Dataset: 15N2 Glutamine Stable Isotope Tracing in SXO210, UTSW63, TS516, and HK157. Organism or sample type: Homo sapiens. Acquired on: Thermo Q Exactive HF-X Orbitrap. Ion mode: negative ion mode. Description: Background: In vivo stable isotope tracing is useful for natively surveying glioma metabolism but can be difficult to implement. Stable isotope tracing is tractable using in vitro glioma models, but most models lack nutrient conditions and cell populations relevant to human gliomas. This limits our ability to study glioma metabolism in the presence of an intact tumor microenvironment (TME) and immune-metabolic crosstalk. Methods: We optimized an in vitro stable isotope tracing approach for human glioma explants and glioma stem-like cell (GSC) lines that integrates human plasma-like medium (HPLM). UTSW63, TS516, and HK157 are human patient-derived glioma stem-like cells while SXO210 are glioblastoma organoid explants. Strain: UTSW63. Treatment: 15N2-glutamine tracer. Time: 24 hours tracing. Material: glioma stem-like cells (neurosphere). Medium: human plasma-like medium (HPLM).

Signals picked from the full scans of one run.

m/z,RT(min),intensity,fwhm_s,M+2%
231.999,8.80,4.8e4,6,-
78.761,8.80,4.4e4,19,-
110.024,8.80,3.8e4,31,-
309.973,8.80,3.2e4,7,-
114.019,8.82,4.7e5,10,-
112.040,8.82,2.8e5,9,-
115.003,8.82,2.5e5,10,-
412.073,8.82,7.0e4,8,-
256.044,8.82,5.7e4,5,-
586.014,8.82,4.3e4,7,-
85.999,8.82,4.2e4,17,-
433.972,8.82,3.8e4,7,-
384.831,8.82,3.2e4,58,-
261.109,8.84,1.8e5,7,-
131.035,8.84,1.2e5,17,-
230.031,8.84,6.5e4,21,-
121.004,8.84,6.0e4,23,-
373.029,8.84,5.8e4,8,-
526.077,8.84,5.7e4,6,-
169.030,8.84,5.6e4,31,-
331.955,8.84,5.5e4,5,-
348.038,8.84,5.3e4,16,-
148.015,8.84,4.8e4,31,-
411.990,8.84,4.6e4,8,-
413.961,8.84,3.7e4,5,-
72.009,8.84,3.3e4,13,-
192.018,8.86,3.2e5,7,-
247.984,8.86,2.9e5,8,-
329.987,8.86,1.8e5,8,-
351.969,8.86,1.5e5,7,-
314.013,8.86,1.4e5,9,-
163.061,8.86,1.3e5,20,-
315.052,8.86,1.2e5,14,-
311.976,8.86,1.2e5,5,-
224.852,8.86,1.1e5,6,-
421.064,8.86,1.1e5,6,-
315.143,8.86,1.0e5,13,-
443.045,8.86,1.0e5,6,-
367.943,8.86,7.4e4,6,-
314.002,8.86,5.9e4,6,-
289.995,8.86,5.6e4,7,-
327.951,8.86,5.1e4,5,-
99.020,8.86,5.0e4,24,-
198.918,8.86,5.0e4,5,-
395.011,8.86,4.0e4,7,-
211.964,8.86,4.0e4,53,-
96.960,8.86,3.9e4,41,-
243.098,8.86,3.2e4,6,-
323.028,8.88,4.4e5,9,-
273.038,8.88,2.6e5,8,-
314.936,8.88,1.6e5,12,-
288.005,8.88,1.6e5,7,-
271.051,8.88,1.3e5,15,-
120.981,8.88,9.9e4,7,-
198.958,8.88,8.3e4,5,-
839.092,8.88,6.5e4,7,-
259.022,8.88,6.3e4,9,-
335.995,8.88,5.4e4,9,-
861.073,8.88,5.2e4,5,-
121.039,8.88,4.6e4,10,-
209.971,8.88,4.2e4,5,-
221.060,8.90,6.3e5,9,-
344.998,8.90,1.7e5,28,-
605.795,8.90,8.6e4,10,-
112.051,8.90,7.8e4,14,-
379.135,8.90,7.0e4,9,-
315.148,8.90,6.9e4,15,-
243.042,8.90,6.7e4,16,-
748.015,8.90,5.4e4,12,-
877.048,8.90,5.3e4,5,-
483.008,8.90,5.0e4,6,-
186.997,8.90,4.7e4,7,-
290.990,8.90,4.1e4,6,-
185.082,8.90,3.8e4,26,-
164.010,8.92,5.6e5,33,-
613.139,8.92,3.0e5,7,-
322.044,8.92,1.7e5,8,-
467.035,8.92,8.9e4,9,-
299.965,8.92,8.9e4,10,-
563.068,8.92,7.9e4,10,-
323.037,8.92,6.7e4,21,-
308.072,8.92,5.9e4,13,-
117.055,8.92,5.2e4,33,-
273.073,8.92,4.5e4,8,-
223.028,8.92,4.2e4,53,-
204.005,8.92,3.7e4,23,-
356.992,8.94,4.5e5,9,-
374.978,8.94,1.6e5,8,-
606.347,8.94,1.2e5,7,-
139.007,8.94,1.1e5,16,-
390.952,8.94,9.1e4,8,-
376.975,8.94,9.0e4,9,-
126.031,8.94,8.5e4,37,-
494.047,8.94,6.3e4,9,-
392.949,8.94,6.3e4,7,-
247.093,8.94,6.1e4,7,-
190.035,8.94,5.7e4,14,-
165.059,8.94,4.7e4,8,-
296.006,8.94,3.7e4,9,-
277.184,8.94,3.5e4,15,-
162.982,8.94,3.4e4,123,-
151.520,8.94,3.2e4,6,-
644.030,8.96,5.9e5,10,8
666.012,8.96,2.1e5,10,-
650.038,8.96,2.1e5,13,-
636.042,8.96,1.6e5,5,-
203.067,8.96,1.5e5,13,-
710.046,8.96,1.3e5,8,-
174.947,8.96,1.1e5,6,-
684.051,8.96,6.8e4,8,-
345.999,8.96,5.3e4,10,-
285.989,8.96,4.5e4,26,-
732.041,8.96,4.2e4,10,-
726.033,8.96,3.8e4,6,-
261.072,8.98,5.7e5,12,-
324.945,8.98,3.6e5,7,-
246.968,8.98,3.4e5,7,-
265.147,8.98,2.1e5,22,-
325.184,8.98,1.8e5,34,-
311.168,8.98,1.2e5,17,-
228.957,8.98,1.0e5,7,-
382.550,8.98,6.1e4,15,-
297.153,8.98,5.8e4,27,-
332.974,8.98,5.4e4,13,-
639.047,8.98,4.8e4,7,-
378.974,8.98,4.6e4,10,-
463.168,8.98,4.6e4,5,-
687.994,8.98,4.4e4,9,-
159.029,8.98,3.6e4,5,-
338.988,8.98,3.4e4,7,-
113.061,8.98,3.3e4,33,-
333.971,9.00,1.8e5,13,-
385.956,9.00,1.3e5,10,-
351.997,9.00,7.7e4,7,-
170.996,9.00,7.1e4,32,-
315.960,9.00,6.2e4,10,-
224.023,9.00,6.0e4,6,-
173.056,9.00,5.7e4,17,-
647.034,9.00,5.3e4,9,-
282.038,9.00,5.3e4,13,-
126.019,9.00,4.8e4,28,-
172.970,9.00,4.7e4,47,-
408.899,9.00,4.6e4,14,-
124.007,9.02,1.1e5,6,-
348.998,9.02,6.9e4,13,-
411.948,9.02,6.1e4,12,-
681.986,9.02,5.8e4,13,-
182.020,9.02,5.6e4,20,-
188.056,9.02,4.4e4,19,-
217.046,9.02,4.3e4,6,-
237.983,9.02,3.8e4,9,-
102.056,9.02,3.6e4,19,-
409.975,9.02,3.3e4,12,-
234.062,9.02,3.3e4,6,-
369.982,9.03,2.6e5,12,-
189.051,9.03,2.0e5,15,-
336.898,9.03,1.9e5,29,17
347.003,9.03,1.6e5,11,-
209.934,9.03,8.9e4,30,-
335.902,9.03,6.0e4,22,-
154.966,9.03,4.3e4,62,-
425.949,9.03,3.6e4,11,-
347.039,9.05,6.0e4,11,-
219.062,9.05,5.1e4,9,-
451.986,9.05,3.7e4,13,-
164.980,9.05,3.5e4,18,-
210.931,9.07,3.6e5,84,-
251.003,9.07,1.6e5,9,-
328.980,9.07,1.2e5,7,-
229.011,9.07,4.6e4,13,-
176.983,9.07,4.5e4,175,-
378.879,9.07,4.3e4,79,-
250.007,9.07,4.1e4,7,-
101.042,9.07,3.9e4,15,-
177.040,9.07,3.5e4,26,-
198.002,9.07,3.2e4,23,-
129.019,9.09,3.7e5,9,-
103.040,9.09,6.0e4,21,-
280.903,9.11,4.5e4,20,-
154.947,9.13,5.5e5,14,-
155.009,9.13,1.0e5,18,-
137.996,9.13,8.2e4,319,-
141.020,9.13,7.3e4,19,-
440.883,9.13,4.5e4,36,-
384.959,9.13,4.2e4,12,-
222.936,9.13,3.5e4,73,-
244.905,9.13,3.3e4,18,-
146.966,9.15,4.3e4,9,-
171.066,9.15,3.6e4,95,-
426.022,9.17,1.4e5,15,-
341.923,9.17,3.8e4,56,-
341.025,9.19,6.1e4,9,-
205.052,9.19,3.5e4,13,-
116.035,9.21,1.8e5,13,-
169.030,9.21,4.9e4,29,-
139.975,9.21,4.3e4,27,-
119.059,9.23,4.8e4,65,-
141.048,9.23,4.4e4,55,-
85.999,9.23,4.0e4,52,-
94.997,9.23,3.5e4,20,-
99.045,9.23,3.4e4,13,-
120.035,9.23,3.2e4,72,-
350.102,9.25,1.0e5,11,-
140.917,9.25,5.6e4,18,-
346.993,9.27,5.9e5,12,-
303.003,9.27,8.7e4,14,-
356.898,9.27,6.2e4,26,-
298.931,9.27,5.8e4,42,-
137.024,9.27,3.9e4,77,-
172.915,9.27,3.4e4,22,-
435.119,9.29,1.5e5,8,-
262.076,9.29,3.8e4,22,-
95.986,9.29,3.5e4,43,-
101.024,9.31,5.5e5,8,-
174.947,9.31,7.4e4,59,-
180.952,9.31,7.0e4,83,-
137.981,9.31,3.5e4,33,-
136.999,9.33,6.3e5,170,-
146.046,9.33,6.0e5,5,-
174.040,9.33,4.2e5,5,-
185.994,9.33,3.9e5,130,-
124.007,9.33,2.8e5,5,-
198.015,9.33,2.4e5,12,-
92.928,9.33,1.8e5,7,-
94.925,9.33,1.1e5,11,-
606.074,9.33,1.1e5,11,-
167.021,9.33,7.9e4,9,-
145.062,9.33,7.5e4,14,-
237.091,9.33,6.7e4,5,-
119.947,9.33,5.4e4,16,-
114.936,9.33,4.5e4,22,-
80.012,9.33,4.4e4,72,-
211.931,9.33,4.2e4,87,-
196.065,9.33,4.1e4,13,-
132.946,9.33,3.7e4,11,-
130.957,9.33,3.6e4,27,-
160.975,9.35,1.9e5,12,-
425.080,9.35,1.7e5,11,-
178.972,9.35,1.1e5,45,-
166.996,9.35,4.8e4,7,-
187.097,9.35,4.3e4,30,-
187.986,9.37,1.9e5,11,-
93.009,9.37,8.0e4,16,-
289.032,9.37,6.1e4,7,-
447.062,9.37,4.2e4,13,-
72.009,9.37,3.7e4,23,-
228.982,9.39,2.6e5,8,-
103.003,9.39,2.2e5,12,-
229.042,9.39,1.8e5,13,-
170.960,9.39,8.6e4,12,-
251.029,9.39,6.8e4,11,-
335.047,9.39,6.7e4,9,-
260.975,9.39,4.0e4,31,-
135.031,9.41,4.3e5,14,-
116.928,9.41,1.7e5,30,-
333.033,9.41,4.5e4,12,-
194.946,9.41,4.1e4,19,-
237.124,9.41,4.1e4,129,-
118.004,9.43,9.3e4,14,-
213.018,9.43,7.6e4,14,-
282.957,9.43,5.0e4,45,-
288.985,9.43,4.2e4,9,-
174.008,9.43,3.3e4,12,-
230.045,9.45,4.9e5,13,-
147.030,9.45,9.6e4,56,-
267.003,9.45,7.3e4,15,-
159.031,9.45,7.1e4,13,-
283.054,9.45,4.7e4,32,-
101.080,9.45,3.5e4,11,-
244.982,9.45,3.4e4,76,-
164.010,9.47,5.4e5,165,-
228.984,9.47,2.7e5,12,-
254.961,9.47,9.7e4,82,-
202.037,9.47,7.9e4,15,-
140.986,9.47,5.9e4,39,-
339.927,9.47,4.5e4,127,-
160.010,9.47,3.9e4,11,-
145.999,9.47,3.5e4,106,-
220.037,9.47,3.3e4,19,-
318.864,9.47,3.2e4,56,-
71.014,9.48,1.1e5,16,-
155.004,9.48,9.5e4,35,-
144.975,9.48,6.5e4,260,-
119.011,9.48,5.1e4,27,-
292.946,9.48,5.1e4,22,-
154.966,9.48,4.6e4,40,-
141.013,9.48,4.0e4,82,-
172.915,9.48,3.6e4,28,-
198.002,9.48,3.4e4,21,-
316.879,9.48,3.2e4,57,-
235.991,9.50,7.9e4,8,-
535.037,9.50,4.3e4,8,-
96.977,9.50,4.1e4,8,-
321.027,9.50,3.6e4,82,-
314.928,9.50,3.5e4,69,-
236.988,9.52,2.8e5,9,-
314.965,9.52,1.0e5,9,-
199.969,9.52,9.7e4,8,-
267.027,9.52,3.8e4,66,-
154.996,9.52,3.2e4,7,-
228.985,9.54,8.1e4,9,-
367.105,9.54,3.6e4,16,-
197.958,9.54,3.3e4,117,-
587.029,9.56,2.2e5,11,-
603.003,9.56,1.3e5,9,-
609.011,9.56,6.1e4,9,-
624.985,9.56,5.4e4,11,-
706.989,9.56,4.0e4,7,-
135.045,9.56,3.5e4,80,-
275.935,9.56,3.2e4,53,-
210.007,9.58,2.4e5,8,-
139.999,9.58,2.0e5,34,-
248.057,9.58,3.7e4,84,-
130.957,9.58,3.3e4,13,-
124.999,9.60,6.2e5,5,-
241.012,9.60,6.8e4,13,-
238.910,9.60,3.8e4,88,-
259.022,9.62,1.8e5,11,-
141.048,9.62,4.9e4,25,-
236.105,9.62,4.0e4,196,-
172.953,9.62,3.9e4,43,-
538.860,9.64,4.2e4,54,-
119.037,9.64,3.9e4,9,-
73.018,9.64,3.6e4,40,-
340.924,9.66,1.5e5,86,-
362.906,9.66,5.4e4,80,-
360.932,9.66,5.3e4,53,-
119.059,9.66,5.2e4,21,-
137.998,9.66,4.2e4,6,-
154.062,9.66,4.2e4,31,-
121.039,9.66,3.5e4,19,-
94.998,9.66,3.4e4,16,-
109.004,9.68,4.7e5,5,-
280.957,9.70,5.4e4,91,-
297.070,9.70,4.4e4,7,-
136.999,9.72,5.0e5,16,-
262.955,9.72,2.4e5,82,-
116.928,9.72,2.2e5,14,-
275.088,9.72,2.1e5,8,-
220.887,9.72,1.0e5,87,-
118.969,9.72,7.6e4,55,-
242.051,9.72,6.1e4,15,-
141.048,9.72,4.6e4,14,-
400.924,9.72,3.5e4,82,-
166.054,9.74,2.9e5,312,-
100.985,9.74,1.2e5,377,-
234.921,9.74,4.7e4,60,-
141.020,9.76,5.1e4,9,-
94.998,9.76,3.6e4,99,-
205.052,9.78,3.6e4,53,-
116.972,9.80,2.1e5,83,-
302.947,9.80,1.1e5,61,-
368.919,9.80,5.2e4,79,-
384.951,9.80,4.3e4,39,-
172.916,9.80,3.8e4,14,-
169.098,9.80,3.4e4,79,-
116.928,9.82,2.5e5,14,-
152.986,9.82,8.8e4,9,-
288.909,9.82,7.9e4,47,-
384.893,9.82,4.6e4,75,-
224.853,9.82,4.5e4,11,-
162.960,9.82,3.6e4,82,-
276.943,9.82,3.2e4,75,-
175.036,9.82,3.2e4,8,-
154.947,9.84,6.4e5,49,-
233.924,9.84,6.5e4,81,-
135.031,9.84,4.4e4,21,-
671.082,9.88,4.9e4,13,-
126.002,9.88,3.4e4,63,-
338.066,9.90,1.7e5,8,-
307.080,9.90,4.1e4,11,-
633.126,9.92,1.1e5,11,-
264.474,9.92,7.9e4,9,-
294.484,9.92,5.1e4,14,-
649.100,9.92,4.6e4,14,-
200.986,9.92,3.9e4,7,-
611.144,9.93,5.6e5,9,9
305.068,9.93,2.4e5,9,-
361.007,9.93,1.5e5,16,-
549.952,9.93,1.4e5,14,-
565.926,9.93,1.4e5,13,-
609.961,9.93,9.3e4,14,-
333.971,9.93,6.7e4,19,-
236.988,9.93,6.2e4,11,-
693.065,9.93,4.2e4,7,-
516.973,9.93,4.1e4,11,-
314.965,9.93,3.8e4,11,-
527.970,9.95,3.7e5,13,-
261.072,9.95,3.6e5,11,-
587.979,9.95,3.6e5,16,11
426.022,9.95,3.5e5,13,-
78.959,9.95,3.0e5,41,-
293.485,9.95,2.3e5,14,-
543.944,9.95,1.9e5,13,-
527.957,9.95,1.7e5,15,-
291.083,9.95,1.2e5,7,-
549.939,9.95,7.8e4,13,-
625.935,9.95,6.7e4,12,-
655.108,9.95,5.0e4,12,-
647.930,9.95,4.7e4,7,-
